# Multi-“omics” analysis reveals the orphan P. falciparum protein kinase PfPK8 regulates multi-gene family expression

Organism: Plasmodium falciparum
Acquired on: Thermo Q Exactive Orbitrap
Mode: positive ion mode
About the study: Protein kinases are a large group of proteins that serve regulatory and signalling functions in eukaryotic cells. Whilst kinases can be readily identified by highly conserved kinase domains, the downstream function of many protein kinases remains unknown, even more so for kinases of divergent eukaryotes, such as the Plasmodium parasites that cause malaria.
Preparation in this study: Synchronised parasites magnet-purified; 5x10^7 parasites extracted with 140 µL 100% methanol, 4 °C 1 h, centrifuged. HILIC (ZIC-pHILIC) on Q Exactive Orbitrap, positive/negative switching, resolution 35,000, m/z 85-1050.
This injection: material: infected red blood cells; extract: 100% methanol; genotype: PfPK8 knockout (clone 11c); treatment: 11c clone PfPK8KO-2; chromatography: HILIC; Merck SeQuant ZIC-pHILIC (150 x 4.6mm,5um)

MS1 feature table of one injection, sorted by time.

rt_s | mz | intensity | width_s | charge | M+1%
1575 | 592.829 | 9.1e5 | 13 | - | -
1575 | 537.874 | 9.0e5 | 16 | - | -
1575 | 530.828 | 8.3e5 | 15 | - | -
1575 | 822.794 | 8.1e5 | 16 | 1 | 19
1575 | 658.774 | 7.3e5 | 16 | - | -
1575 | 517.865 | 6.9e5 | 15 | - | -
1575 | 528.855 | 6.0e5 | 11 | - | -
1575 | 990.759 | 4.6e5 | 12 | - | -
1575 | 612.834 | 4.4e5 | 13 | - | -
1575 | 539.846 | 3.9e5 | 14 | - | -
1575 | 360.893 | 3.8e5 | 17 | - | -
1575 | 928.757 | 3.4e5 | 11 | - | -
1575 | 398.885 | 3.3e5 | 18 | - | -
1575 | 782.775 | 3.3e5 | 13 | - | -
1575 | 236.922 | 2.8e5 | 19 | - | -
1575 | 957.785 | 2.7e5 | 13 | - | -
1575 | 622.358 | 2.6e5 | 13 | - | -
1575 | 843.304 | 2.4e5 | 11 | 2 | 66
1575 | 591.357 | 2.4e5 | 13 | 2 | 67
1575 | 927.286 | 2.3e5 | 16 | - | -
1575 | 801.313 | 2.3e5 | 15 | - | -
1575 | 580.367 | 2.2e5 | 13 | - | -
1575 | 854.295 | 1.9e5 | 10 | 2 | 83
1575 | 959.756 | 1.8e5 | 12 | - | -
1575 | 549.366 | 1.7e5 | 15 | - | -
1575 | 476.376 | 1.6e5 | 7 | - | -
1575 | 1200.713 | 1.4e5 | 10 | - | -
1575 | 917.767 | 1.3e5 | 13 | - | -
1575 | 874.302 | 1.3e5 | 9 | - | -
1575 | 655.331 | 1.3e5 | 7 | - | -
1575 | 764.739 | 1.2e5 | 7 | - | -
1575 | 212.033 | 1.2e5 | 8 | - | -
1575 | 625.796 | 1.2e5 | 8 | - | -
1576 | 663.847 | 1.1e6 | 15 | 1 | 12
1576 | 842.803 | 9.6e5 | 14 | - | -
1576 | 643.838 | 8.9e5 | 14 | 1 | 17
1576 | 685.829 | 8.0e5 | 15 | - | -
1576 | 811.802 | 6.6e5 | 15 | - | -
1576 | 698.796 | 5.1e5 | 15 | - | -
1576 | 393.863 | 4.3e5 | 13 | - | -
